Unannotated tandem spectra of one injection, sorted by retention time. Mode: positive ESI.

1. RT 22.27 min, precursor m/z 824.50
m/e, I(rel)
806.561, 100
820.522, 83
807.567, 56
808.579, 54
821.525, 44
184.073, 41
810.593, 34
804.543, 29
822.529, 29
809.581, 29
811.625, 27
805.553, 20
812.621, 19
761.448, 14
813.606, 13
803.487, 12
818.550, 9
817.566, 9
800.546, 8
816.560, 8
801.561, 7
819.567, 7
785.439, 6
762.450, 6
815.558, 6
185.076, 5
763.451, 5
765.476, 4

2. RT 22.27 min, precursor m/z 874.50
m/e, I(rel)
851.545, 100
852.559, 55
853.549, 42
871.595, 39
850.582, 34
854.557, 33
857.530, 31
575.498, 23
870.598, 23
874.492, 23
856.557, 22
861.547, 21
599.498, 20
603.528, 20
858.557, 19
855.562, 19
601.514, 18
627.533, 18
869.538, 14
862.556, 12
600.513, 12
866.555, 12
859.500, 12
859.585, 11
864.539, 11
870.520, 9
298.990, 9
858.620, 9

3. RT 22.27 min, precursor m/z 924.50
m/e, I(rel)
901.518, 100
627.534, 48
903.526, 46
911.459, 44
902.539, 41
924.507, 38
909.552, 35
905.534, 34
912.477, 29
921.504, 24
915.649, 22
904.597, 21
910.563, 21
914.653, 20
913.587, 19
913.457, 18
628.539, 17
298.995, 17
907.596, 16
625.522, 15
906.611, 15
911.587, 14
626.529, 13
917.581, 13
918.598, 13
909.630, 13
911.650, 12
887.563, 12

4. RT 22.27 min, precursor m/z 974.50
m/e, I(rel)
963.463, 100
965.487, 76
959.643, 69
966.589, 64
964.669, 62
951.566, 58
955.613, 56
523.266, 49
960.660, 49
971.327, 47
507.275, 46
505.318, 46
954.646, 43
531.334, 40
969.655, 40
489.349, 39
508.298, 38
957.641, 38
966.756, 36
967.474, 36
954.600, 36
964.466, 34
543.269, 33
961.544, 33
966.486, 32
970.470, 29
963.676, 29
962.449, 29

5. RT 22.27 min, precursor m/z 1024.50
m/e, I(rel)
561.414, 100
577.388, 98
521.419, 65
1022.688, 63
1019.575, 57
1017.637, 45
1019.654, 45
1016.629, 42
556.455, 38
1005.640, 36
1003.599, 33
539.437, 32
491.383, 31
538.420, 31
1018.721, 30
1020.705, 30
599.365, 30
1009.691, 30
1013.570, 30
578.392, 28
579.394, 28
522.404, 28
1003.735, 27
469.396, 26
493.379, 25
540.437, 24
1012.604, 24
1013.686, 24

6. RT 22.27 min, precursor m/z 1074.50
m/e, I(rel)
561.410, 100
521.421, 83
539.433, 76
1058.623, 71
1066.668, 66
1067.694, 61
1065.690, 57
1055.708, 44
557.368, 42
1063.712, 40
1063.638, 38
1051.768, 38
615.348, 35
556.461, 34
577.387, 34
537.429, 34
1070.726, 33
1071.752, 33
1064.700, 33
1051.644, 33
562.397, 31
599.362, 30
533.368, 30
1068.690, 29
1055.588, 29
536.426, 29
522.420, 28
559.362, 28

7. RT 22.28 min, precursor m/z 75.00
m/e, I(rel)
59.050, 100
60.046, 18
53.003, 16
69.045, 10
61.034, 10
53.039, 7
65.039, 6
51.024, 6
55.055, 5
67.054, 3
60.081, 3
57.060, 3
58.031, 3
70.066, 3
56.051, 3
52.034, 3
72.046, 3
59.005, 2
58.067, 2
54.039, 2
50.015, 1
58.869, 1
68.051, 1
63.025, 1
73.065, 1

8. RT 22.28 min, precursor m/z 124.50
m/e, I(rel)
59.050, 100
65.039, 39
73.065, 39
122.094, 38
93.059, 38
118.085, 37
77.039, 35
109.012, 31
79.055, 25
108.081, 24
67.051, 23
103.057, 23
121.031, 20
106.066, 19
121.086, 18
91.055, 18
115.056, 18
114.093, 18
78.034, 17
58.067, 16
109.073, 16
107.073, 16
120.081, 14
92.050, 14
55.055, 13
60.048, 12
61.030, 11
72.080, 11

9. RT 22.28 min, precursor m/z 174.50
m/e, I(rel)
158.155, 100
149.024, 21
135.106, 17
159.157, 14
158.099, 13
102.092, 13
93.069, 12
81.070, 11
133.101, 11
55.054, 10
170.097, 10
107.084, 10
152.145, 10
119.087, 9
79.052, 9
161.129, 9
73.065, 8
95.086, 8
67.055, 8
163.125, 8
117.063, 8
91.053, 8
57.071, 8
164.139, 8
163.040, 7
77.038, 7
152.060, 7
129.067, 7

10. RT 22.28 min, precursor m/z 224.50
m/e, I(rel)
205.158, 100
163.146, 94
93.069, 83
149.022, 54
91.055, 48
121.101, 46
107.085, 44
135.079, 44
79.054, 44
67.055, 42
187.147, 40
149.094, 39
131.085, 37
81.070, 37
95.084, 34
207.173, 27
133.099, 26
220.181, 25
135.115, 24
167.104, 24
161.131, 23
189.160, 23
119.085, 22
145.101, 22
206.161, 20
77.039, 20
179.144, 20
219.174, 20

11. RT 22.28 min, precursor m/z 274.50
m/e, I(rel)
149.023, 100
270.279, 34
81.071, 20
95.086, 20
67.055, 16
263.239, 12
150.027, 10
121.101, 10
271.279, 9
109.101, 9
57.070, 9
69.070, 9
245.227, 9
123.116, 9
135.118, 8
83.086, 8
55.055, 7
71.086, 7
107.086, 7
137.133, 7
158.155, 7
93.070, 7
205.085, 7
97.102, 6
219.212, 6
133.101, 6
261.218, 6
79.055, 5

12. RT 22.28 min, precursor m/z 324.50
m/e, I(rel)
313.274, 100
281.249, 98
312.362, 67
263.239, 37
241.180, 30
315.254, 29
185.117, 29
314.278, 25
282.251, 25
121.101, 22
95.084, 22
304.296, 19
139.111, 18
109.101, 17
81.069, 17
245.223, 16
71.084, 16
279.233, 16
299.256, 16
69.070, 15
57.069, 15
83.085, 14
309.258, 14
239.235, 13
67.053, 13
97.100, 13
147.116, 13
313.366, 13

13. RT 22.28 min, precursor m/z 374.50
m/e, I(rel)
339.289, 100
357.296, 82
265.251, 81
343.262, 48
149.023, 47
369.347, 47
372.342, 42
363.318, 40
247.239, 38
95.085, 34
281.243, 33
370.333, 32
121.101, 28
361.278, 27
135.117, 27
81.070, 25
319.281, 23
340.294, 22
149.131, 21
358.301, 20
109.101, 20
133.099, 20
123.116, 19
354.338, 18
106.085, 18
69.069, 17
266.253, 17
97.100, 16

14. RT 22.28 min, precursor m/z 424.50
m/e, I(rel)
405.368, 100
403.354, 70
411.324, 56
387.327, 54
413.338, 48
415.354, 46
171.138, 45
419.339, 38
406.366, 36
391.338, 34
421.359, 31
401.342, 31
389.344, 31
417.339, 31
404.358, 29
281.246, 24
409.325, 23
385.308, 23
412.329, 22
399.326, 21
307.263, 21
393.322, 20
133.098, 19
149.023, 19
414.341, 19
388.326, 18
375.324, 18
195.124, 17

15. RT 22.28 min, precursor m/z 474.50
m/e, I(rel)
415.354, 100
433.365, 99
469.383, 70
223.169, 68
403.355, 56
421.365, 52
447.346, 49
431.351, 44
434.373, 38
416.359, 35
457.363, 35
449.360, 32
467.374, 30
439.355, 26
263.236, 25
470.393, 25
405.369, 24
463.368, 24
465.366, 24
451.372, 23
413.339, 22
429.345, 22
283.173, 21
205.159, 21
281.245, 21
411.327, 20
404.359, 20
133.095, 19

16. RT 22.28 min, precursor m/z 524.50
m/e, I(rel)
521.417, 100
503.405, 87
501.391, 68
522.421, 66
504.410, 47
485.397, 36
391.356, 34
519.403, 33
517.383, 29
467.386, 28
502.394, 27
507.345, 26
505.327, 23
505.415, 17
465.372, 16
457.397, 16
263.236, 16
281.248, 16
223.169, 15
520.406, 14
199.169, 14
279.231, 14
483.383, 13
475.388, 13
486.400, 13
499.383, 13
379.283, 12
518.389, 11

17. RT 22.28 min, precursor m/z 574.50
m/e, I(rel)
561.412, 100
521.421, 67
559.470, 44
553.387, 40
279.233, 38
562.420, 37
563.425, 36
503.410, 32
522.425, 30
281.248, 28
557.363, 27
539.434, 22
555.382, 21
560.474, 18
562.484, 17
554.396, 15
263.237, 15
391.356, 15
504.409, 14
547.505, 13
545.491, 13
564.431, 12
523.436, 12
239.164, 12
551.370, 12
558.369, 11
550.627, 11
519.408, 11

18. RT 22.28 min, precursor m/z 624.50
m/e, I(rel)
609.452, 100
619.481, 82
617.455, 78
615.448, 48
606.456, 47
607.454, 46
621.484, 42
611.454, 42
605.432, 41
307.264, 39
610.458, 38
601.484, 33
620.482, 32
610.185, 30
618.465, 30
591.468, 29
279.234, 29
603.428, 29
613.444, 28
281.248, 26
608.460, 25
593.484, 25
547.482, 25
616.445, 24
589.441, 23
573.454, 23
575.468, 22
614.449, 20

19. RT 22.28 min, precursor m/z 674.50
m/e, I(rel)
651.461, 100
663.456, 67
650.471, 67
671.409, 62
652.458, 54
665.451, 53
307.262, 45
657.437, 44
664.459, 42
672.520, 41
655.428, 40
659.415, 38
661.420, 37
653.459, 27
184.072, 23
666.436, 21
672.415, 19
656.481, 17
654.442, 17
662.418, 16
667.451, 16
660.431, 14
308.262, 14
633.454, 12
634.463, 11
669.384, 10
653.392, 10
668.397, 9

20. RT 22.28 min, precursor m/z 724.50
m/e, I(rel)
184.072, 100
703.573, 73
715.435, 39
704.579, 37
716.549, 36
701.550, 25
721.505, 22
717.551, 21
717.458, 15
307.260, 13
701.446, 12
702.543, 12
718.552, 12
716.442, 12
705.575, 11
706.539, 10
712.551, 10
707.503, 9
705.475, 8
709.513, 8
706.463, 7
714.507, 7
713.414, 7
711.456, 7
700.512, 7
703.469, 7
719.499, 7
682.453, 7

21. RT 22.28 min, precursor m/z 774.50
m/e, I(rel)
758.563, 100
759.568, 66
760.575, 49
184.071, 36
761.583, 21
185.075, 10
737.448, 9
756.550, 7
762.583, 7
757.552, 6
738.451, 5
766.558, 5
771.516, 4
770.509, 4
763.573, 3
739.451, 3
768.558, 3
772.551, 3
769.549, 3
767.541, 3
765.536, 2
755.522, 2
770.578, 2
721.472, 2
162.954, 2
754.532, 2
753.545, 2
764.552, 2

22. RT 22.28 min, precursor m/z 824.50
m/e, I(rel)
806.565, 100
820.523, 71
807.569, 55
808.577, 55
821.528, 42
184.073, 38
810.596, 33
822.534, 28
811.628, 27
809.584, 26
804.547, 25
812.616, 19
805.551, 16
803.487, 14
761.449, 11
813.609, 11
801.551, 9
818.563, 9
817.579, 9
800.539, 8
815.543, 7
814.604, 7
762.452, 5
785.446, 5
819.561, 5
185.077, 4
816.573, 4
765.475, 4

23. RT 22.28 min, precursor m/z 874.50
m/e, I(rel)
851.545, 100
852.544, 75
853.544, 66
855.561, 48
857.549, 43
870.584, 42
854.560, 37
874.491, 37
575.495, 34
850.564, 34
599.493, 32
858.547, 31
861.567, 27
603.532, 26
871.607, 25
859.572, 24
872.585, 23
600.506, 22
864.580, 19
627.537, 18
604.543, 16
601.510, 16
856.537, 16
796.528, 13
576.512, 13
865.539, 13
298.990, 12
862.615, 11

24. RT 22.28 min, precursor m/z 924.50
m/e, I(rel)
901.525, 100
627.538, 58
628.546, 57
903.519, 45
909.548, 42
902.526, 41
910.568, 31
911.567, 30
919.500, 30
914.630, 29
913.612, 29
913.480, 28
298.998, 27
629.543, 27
911.475, 27
908.539, 25
915.635, 24
625.520, 23
900.531, 20
917.664, 19
922.502, 18
905.518, 17
907.616, 16
916.587, 16
901.707, 16
469.354, 15
912.447, 15
904.574, 13

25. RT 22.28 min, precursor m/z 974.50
m/e, I(rel)
963.467, 100
951.543, 62
959.673, 52
961.453, 47
964.456, 46
954.623, 46
958.660, 45
967.586, 36
969.610, 36
961.645, 31
970.328, 30
966.528, 29
956.613, 29
963.713, 29
950.610, 28
965.446, 27
963.603, 24
559.355, 24
971.677, 22
968.467, 22
957.607, 22
954.378, 22
507.279, 18
960.541, 18
965.501, 18
543.278, 18
523.258, 17
967.473, 17

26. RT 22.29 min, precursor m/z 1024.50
m/e, I(rel)
577.388, 100
561.410, 90
539.426, 70
1008.643, 63
521.418, 57
1019.723, 53
578.395, 51
1009.639, 47
507.334, 46
1016.610, 44
1006.636, 44
1007.667, 41
1010.612, 40
556.451, 36
1004.694, 32
1021.663, 31
557.356, 29
1003.637, 28
1002.569, 28
579.405, 27
563.412, 27
1019.617, 26
1017.714, 26
1018.720, 25
577.445, 24
575.350, 24
1021.597, 24
1001.688, 24

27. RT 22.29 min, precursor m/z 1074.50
m/e, I(rel)
577.382, 100
1067.678, 91
521.421, 72
561.416, 69
539.435, 57
1051.687, 57
562.420, 52
556.458, 50
1063.782, 45
1068.697, 44
1065.661, 42
1064.621, 35
599.377, 34
1064.730, 33
564.427, 33
522.423, 32
1068.786, 31
1054.744, 31
1051.910, 31
531.340, 30
616.343, 28
1071.775, 28
1070.518, 28
1055.692, 28
1053.736, 28
523.432, 27
559.378, 25
536.436, 25

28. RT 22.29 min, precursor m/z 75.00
m/e, I(rel)
59.049, 100
60.044, 28
53.001, 16
69.043, 12
61.029, 12
53.038, 10
70.065, 9
65.037, 7
51.023, 7
72.043, 5
67.050, 4
58.029, 4
63.023, 3
50.012, 3
56.049, 2
55.053, 2
57.066, 2
66.038, 2
58.065, 2
72.080, 2
60.076, 1
62.014, 1
73.063, 1
57.035, 1
73.045, 1

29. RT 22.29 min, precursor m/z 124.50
m/e, I(rel)
59.050, 100
65.040, 46
73.066, 40
122.098, 38
77.039, 33
118.087, 32
79.055, 28
108.080, 27
121.030, 27
58.066, 27
109.012, 25
91.055, 23
72.081, 23
93.060, 20
81.071, 18
107.072, 17
67.051, 15
51.023, 14
121.088, 14
106.065, 14
94.062, 14
109.078, 12
60.047, 12
120.082, 12
55.055, 12
103.054, 11
119.087, 11
80.052, 10

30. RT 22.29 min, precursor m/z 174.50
m/e, I(rel)
158.154, 100
149.023, 28
135.105, 19
102.091, 17
57.069, 14
159.157, 14
91.053, 13
93.068, 13
55.054, 13
158.096, 12
170.095, 12
163.143, 11
81.069, 11
67.054, 11
73.064, 10
69.070, 10
119.083, 10
161.133, 9
79.053, 9
133.101, 8
121.100, 8
117.059, 8
172.101, 8
164.139, 8
156.079, 8
95.086, 8
105.067, 7
107.081, 7

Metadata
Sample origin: Homo sapiens
MS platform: TripleTOF 5600+
Clinical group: NASH without carcinoma
Method: SWATH positive mode
Material: serum
Data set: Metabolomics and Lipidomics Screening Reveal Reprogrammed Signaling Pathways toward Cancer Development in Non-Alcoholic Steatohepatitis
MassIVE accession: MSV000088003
